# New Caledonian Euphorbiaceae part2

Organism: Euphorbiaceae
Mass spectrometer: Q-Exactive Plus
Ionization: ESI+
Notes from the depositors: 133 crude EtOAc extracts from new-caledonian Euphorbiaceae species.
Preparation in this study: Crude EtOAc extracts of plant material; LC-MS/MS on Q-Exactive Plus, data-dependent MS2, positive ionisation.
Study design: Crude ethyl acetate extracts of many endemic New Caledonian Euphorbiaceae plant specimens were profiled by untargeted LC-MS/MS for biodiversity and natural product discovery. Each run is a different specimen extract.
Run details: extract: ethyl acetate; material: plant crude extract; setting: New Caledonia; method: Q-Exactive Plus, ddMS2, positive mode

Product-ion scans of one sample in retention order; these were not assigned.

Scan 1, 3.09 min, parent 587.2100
s over 25%: m/z 405.116, 404.113
m 5 to 25%: m/z 587.210, 531.148, 530.144, 461.179, 460.175, 323.147, 322.144, 266.081, 257.100, 256.097, 254.081
w up to 5%: m/z 406.119, 373.093, 372.084, 362.102, 308.126, 292.096, 255.085, 242.081

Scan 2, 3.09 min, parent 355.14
s over 25%: m/z 297.095, 296.091, 283.079, 282.076
m 5 to 25%: m/z 355.136, 336.123, 281.068, 256.096
w up to 5%: m/z 257.100

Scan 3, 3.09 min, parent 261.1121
s over 25%: m/z 219.101, 201.091, 189.091
m 5 to 25%: m/z 261.112, 220.105, 217.085, 202.093, 186.067, 175.076, 174.067, 169.065, 159.080, 157.065, 141.070, 131.085
w up to 5%: m/z 200.071, 192.962, 191.107, 190.094, 187.075, 170.072, 158.072

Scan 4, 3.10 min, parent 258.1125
s over 25%: m/z 258.112, 230.117, 188.070
m 5 to 25%: m/z 240.101, 216.102, 216.067, 212.107
w up to 5%: m/z 241.104, 234.952, 231.120, 222.092, 217.105, 207.875, 200.070, 197.974, 196.113, 189.074, 179.964, 134.060, 101.950, 59.050

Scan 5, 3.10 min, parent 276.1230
s over 25%: m/z 258.112
m 5 to 25%: m/z 259.116, 240.101, 230.117, 216.102, 188.070
w up to 5%: m/z 216.067, 212.107, 200.070

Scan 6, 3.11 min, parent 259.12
s over 25%: m/z 240.102, 230.117, 216.101, 188.070
m 5 to 25%: m/z 241.105, 231.121, 217.105, 216.067, 212.107, 200.070, 189.074, 134.060
w up to 5%: m/z 228.102, 222.091, 217.071, 213.110, 202.086, 196.112, 107.049, 59.050

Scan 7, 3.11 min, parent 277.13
s over 25%: m/z 259.115, 258.112
m 5 to 25%: m/z 240.102, 230.117, 216.101, 188.070
w up to 5%: m/z 260.118, 241.105, 231.121, 217.104, 216.066, 212.107, 200.070, 189.074, 59.050

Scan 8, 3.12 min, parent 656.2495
s over 25%: m/z 404.112
m 5 to 25%: m/z 656.248, 460.175, 405.116, 322.143, 308.127, 266.081, 256.096
w up to 5%: m/z 600.185, 461.179, 323.144, 292.097, 254.080, 205.085

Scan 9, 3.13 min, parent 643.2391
s over 25%: m/z 643.235, 405.115, 404.113, 322.143, 256.097
m 5 to 25%: m/z 583.209, 460.173, 323.145, 308.127, 292.096, 265.159, 167.070
w up to 5%: m/z 372.087, 350.140, 301.271, 266.079, 261.112, 257.096, 254.080, 242.081, 178.811, 111.044

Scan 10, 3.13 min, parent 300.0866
s over 25%: m/z 300.086, 285.063, 270.039
m 5 to 25%: m/z 286.066, 271.042

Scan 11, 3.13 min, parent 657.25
s over 25%: m/z 405.116, 404.112, 256.096
m 5 to 25%: m/z 657.252, 461.178, 460.175, 323.147, 322.143, 308.126, 257.100
w up to 5%: m/z 600.183, 406.117, 362.100, 292.097, 266.081, 254.080, 205.086

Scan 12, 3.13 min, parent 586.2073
s over 25%: m/z 586.206, 404.112, 322.146, 64.072
m 5 to 25%: m/z 530.145, 460.173, 405.117, 256.096, 89.060
w up to 5%: m/z 549.779, 474.664, 414.776, 308.129, 254.080, 115.095

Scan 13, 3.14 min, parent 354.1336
s over 25%: m/z 354.133, 336.123, 296.091, 282.076
m 5 to 25%: m/z 321.099, 308.128, 293.103, 281.067, 256.096
w up to 5%: m/z 337.124, 324.124, 304.099, 297.094, 284.694, 283.080, 278.080, 241.072, 107.049, 66.027, 66.024, 52.990

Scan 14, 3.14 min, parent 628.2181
s over 25%: m/z 628.217, 404.112, 322.143
m 5 to 25%: m/z 572.156, 405.116, 256.096
w up to 5%: m/z 460.174, 323.147, 308.128, 308.091, 292.095, 266.081, 254.081, 242.081

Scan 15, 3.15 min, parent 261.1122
s over 25%: m/z 219.101, 201.091, 189.091
m 5 to 25%: m/z 261.110, 217.086, 202.094, 186.067, 175.075, 174.068, 170.072, 169.065, 159.080, 157.065, 141.070, 131.086
w up to 5%: m/z 220.105, 191.107, 190.095, 187.075, 158.073

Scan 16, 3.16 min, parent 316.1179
s over 25%: m/z 286.071
m 5 to 25%: m/z 316.118, 301.094, 287.074

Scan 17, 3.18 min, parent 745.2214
s over 25%: m/z 384.105, 354.058, 326.063
m 5 to 25%: m/z 385.108, 338.063, 294.073, 279.050
w up to 5%: m/z 355.061, 330.097, 310.068, 264.026

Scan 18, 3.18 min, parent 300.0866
s over 25%: m/z 300.086, 285.063, 270.039
m 5 to 25%: m/z 286.066, 271.044

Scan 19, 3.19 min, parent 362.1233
s over 25%: m/z 330.097, 272.055, 105.055
m 5 to 25%: m/z 331.102, 315.072, 302.102, 288.087, 287.079, 271.085, 256.060, 244.061, 181.086
w up to 5%: m/z 315.042, 274.108, 260.092, 257.068, 181.050, 177.055, 134.922, 114.092, 79.022, 70.923

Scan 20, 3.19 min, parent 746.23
s over 25%: m/z 385.108, 384.105, 354.058, 326.063
m 5 to 25%: m/z 355.061, 338.063, 327.066, 279.050, 264.026
w up to 5%: m/z 330.097, 310.069, 294.073

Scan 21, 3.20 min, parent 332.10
s over 25%: m/z 316.077, 258.070, 257.064, 256.060, 245.064, 243.084
m 5 to 25%: m/z 332.104, 317.081, 302.066, 288.083, 285.058, 272.087, 271.081, 259.074, 246.066, 244.087, 244.060, 242.081, 229.069, 228.065, 200.067
w up to 5%: m/z 303.103, 300.085, 286.061, 273.090, 273.058, 268.059, 255.083, 254.077, 230.072, 215.053, 213.075, 201.074, 199.063, 172.075, 165.048

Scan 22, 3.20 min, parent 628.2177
s over 25%: m/z 628.217, 404.113, 322.143
m 5 to 25%: m/z 572.155, 405.115, 256.097
w up to 5%: m/z 554.145, 460.174, 323.148, 308.128, 292.096, 266.081, 254.081, 89.060

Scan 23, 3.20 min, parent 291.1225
s over 25%: m/z 291.123, 249.112, 231.101, 216.078, 187.075
m 5 to 25%: m/z 277.073, 250.115, 232.105, 217.085, 204.078, 199.075, 198.067, 189.091, 171.080, 170.073, 161.096, 159.080, 143.085, 131.085
w up to 5%: m/z 247.096, 221.117, 219.102, 188.081, 174.068, 173.059, 157.065, 153.070, 141.070, 129.070

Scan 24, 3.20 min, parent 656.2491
s over 25%: m/z 404.113, 256.097
m 5 to 25%: m/z 656.247, 460.175, 405.115, 322.143, 266.080
w up to 5%: m/z 308.127

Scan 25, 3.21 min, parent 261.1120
s over 25%: m/z 219.101, 201.091, 189.091
m 5 to 25%: m/z 261.110, 242.117, 220.105, 202.095, 188.070, 186.067, 174.067, 170.073, 169.065, 159.080, 141.070, 131.086
w up to 5%: m/z 243.121, 213.091, 210.091, 191.106, 190.094, 188.042, 187.074, 175.076, 158.073, 157.065

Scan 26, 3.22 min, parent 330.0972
s over 25%: m/z 330.097, 315.073, 271.084, 257.067, 256.060, 244.060, 242.081
m 5 to 25%: m/z 287.078, 284.055, 272.089, 272.055, 270.075, 258.073, 228.065, 199.063
w up to 5%: m/z 302.102, 255.052, 254.080, 253.073, 245.064, 243.086, 212.070, 200.070, 165.048, 65.943

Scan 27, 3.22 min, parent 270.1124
s over 25%: m/z 270.112, 255.089
w up to 5%: m/z 256.092, 254.081, 226.086

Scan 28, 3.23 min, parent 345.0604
s over 25%: m/z 345.060, 330.037, 313.034
m 5 to 25%: m/z 331.040, 329.029, 315.013, 314.040, 285.039
w up to 5%: m/z 316.081, 312.026, 301.034, 299.018, 286.045

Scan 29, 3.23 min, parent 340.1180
s over 25%: m/z 340.118, 282.076
m 5 to 25%: m/z 322.107, 286.071, 283.079, 268.060, 267.052, 242.081
w up to 5%: m/z 294.112, 284.092

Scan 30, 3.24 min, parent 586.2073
s over 25%: m/z 404.112
m 5 to 25%: m/z 586.206, 530.144, 460.175, 405.116, 322.143, 256.096, 254.081
w up to 5%: m/z 461.177, 362.101, 323.147, 308.127, 292.096, 266.081, 257.100

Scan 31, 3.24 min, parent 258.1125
s over 25%: m/z 258.112, 230.117, 188.070
m 5 to 25%: m/z 240.102, 216.102, 216.067, 212.107
w up to 5%: m/z 241.105, 235.075, 234.989, 234.952, 231.121, 225.886, 222.091, 207.876, 200.070, 197.974, 196.112, 189.074, 187.039, 179.964, 134.060, 101.950, 59.050

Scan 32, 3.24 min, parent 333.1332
s over 25%: m/z 273.112, 255.101, 201.055
m 5 to 25%: m/z 274.116, 256.105, 213.055
w up to 5%: m/z 242.089, 231.065, 227.107, 202.058, 185.060

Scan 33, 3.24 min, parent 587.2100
s over 25%: m/z 405.116, 404.113, 256.097
m 5 to 25%: m/z 587.210, 531.149, 530.144, 461.179, 460.175, 323.147, 322.143, 266.081, 257.099, 254.081
w up to 5%: m/z 406.119, 373.093, 362.102, 308.128, 292.096, 255.085, 242.081

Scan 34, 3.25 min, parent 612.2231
s over 25%: m/z 404.112
m 5 to 25%: m/z 612.221, 556.158, 460.174, 405.115, 322.143, 308.128, 256.096
w up to 5%: m/z 266.080, 254.081

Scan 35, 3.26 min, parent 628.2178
s over 25%: m/z 628.217, 404.112, 322.143
m 5 to 25%: m/z 572.153, 405.116, 308.128, 266.081, 256.096
w up to 5%: m/z 254.081

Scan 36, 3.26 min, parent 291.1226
s over 25%: m/z 291.122, 249.112, 231.101, 216.078, 187.075
m 5 to 25%: m/z 277.072, 250.115, 232.102, 219.102, 217.085, 204.078, 199.075, 198.067, 189.091, 171.080, 170.072, 161.096, 159.080, 157.065, 143.086, 131.086
w up to 5%: m/z 247.096, 221.117, 213.054, 188.081, 175.075, 173.060, 153.070, 129.070, 128.062

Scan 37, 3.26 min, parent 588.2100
s over 25%: m/z 461.178, 406.118, 405.116, 404.112
m 5 to 25%: m/z 588.213, 531.147, 462.181, 460.175, 323.147, 322.143, 266.081, 257.100, 256.097, 254.081
w up to 5%: m/z 532.152, 373.092, 363.104, 324.149, 309.130, 308.127, 293.100, 292.095, 267.084, 258.102, 255.084, 242.080

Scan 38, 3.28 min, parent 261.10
s over 25%: m/z 246.071, 245.068, 244.060, 230.045
m 5 to 25%: m/z 231.048, 219.102, 216.065, 214.050, 201.091, 199.063
w up to 5%: m/z 247.073, 215.054, 202.050, 200.066, 189.091

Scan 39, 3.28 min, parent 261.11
s over 25%: m/z 246.072, 245.068, 244.060, 230.045
m 5 to 25%: m/z 231.049, 216.065, 214.050, 201.091, 199.063
w up to 5%: m/z 219.102, 202.050, 200.066, 189.091

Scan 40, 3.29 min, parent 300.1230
s over 25%: m/z 300.123, 285.099, 270.076
m 5 to 25%: m/z 286.103, 284.092, 271.079, 268.096, 267.089, 256.097, 254.081, 239.094
w up to 5%: m/z 266.081, 238.086
